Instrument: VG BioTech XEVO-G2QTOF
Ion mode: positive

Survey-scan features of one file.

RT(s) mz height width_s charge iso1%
876 223.066 1.2e2 3 - -
877 154.964 1.2e2 3 - -
877 258.892 1.4e2 5 - -
878 96.961 2.3e2 3 - -
878 186.982 1.1e2 3 - -
878 182.960 1.8e2 2 - -
878 145.956 1.6e2 4 - -
878 163.944 1.5e2 3 - -
878 147.931 1.1e2 2 - -
879 97.969 3.0e2 9 - -
879 128.970 1.2e2 2 - -
879 184.983 2.2e2 7 - -
879 114.971 1.4e2 8 - -
880 142.963 2.4e2 6 - -
880 149.931 1.2e2 3 - -
880 96.958 1.4e2 3 - -
880 143.958 3.8e2 5 - -
880 182.991 2.2e2 3 - -
881 182.964 1.1e2 2 - -
881 188.956 1.5e2 3 - -
882 154.968 1.7e2 6 - -
882 158.003 1.2e2 3 - -
882 169.976 1.5e2 1 - -
883 145.953 1.3e2 3 - -
883 164.943 1.2e2 1 - -
883 147.934 1.1e2 5 - -
884 146.937 2.4e2 7 - -
884 136.954 1.9e2 5 - -
884 182.963 1.6e2 3 - -
886 161.966 1.8e2 6 - -
886 145.957 1.5e2 3 - -
886 182.984 4.1e2 9 1 23
886 184.988 2.5e2 3 - -
886 223.065 1.3e2 4 - -
886 159.954 1.3e2 5 - -
887 156.966 1.7e2 2 - -
887 169.978 1.3e2 4 - -
887 117.934 2.7e2 9 - -
887 146.941 1.2e2 5 - -
887 96.957 1.2e2 3 - -
887 171.993 1.1e2 5 - -
888 96.960 3.1e2 6 - -
888 136.950 1.5e2 2 - -
888 139.962 2.9e2 12 - -
888 100.935 1.1e2 6 - -
889 159.970 3.4e2 6 - -
889 143.958 3.1e2 7 - -
889 159.961 1.7e2 4 - -
889 182.960 2.0e2 2 - -
889 136.955 1.7e2 2 - -
889 223.062 1.5e2 2 - -
890 97.970 3.1e2 3 - -
890 107.954 1.8e2 3 - -
890 107.950 3.1e2 3 - -
890 142.960 2.6e2 8 - -
891 164.943 1.4e2 5 - -
891 158.004 1.3e2 2 - -
891 145.937 1.3e2 2 - -
892 136.951 1.6e2 1 - -
892 147.930 1.1e2 4 - -
892 117.939 1.7e2 1 - -
893 156.969 2.1e2 4 - -
893 161.967 1.8e2 4 - -
893 89.941 1.4e2 4 - -
895 184.987 1.8e2 8 - -
895 117.936 2.3e2 3 - -
895 202.950 1.2e2 3 - -
896 182.984 3.1e2 2 - -
896 184.985 2.2e2 4 - -
896 96.960 2.3e2 4 - -
897 171.991 1.2e2 5 - -
897 145.955 1.9e2 2 - -
897 114.970 1.2e2 3 - -
898 131.965 1.3e2 1 - -
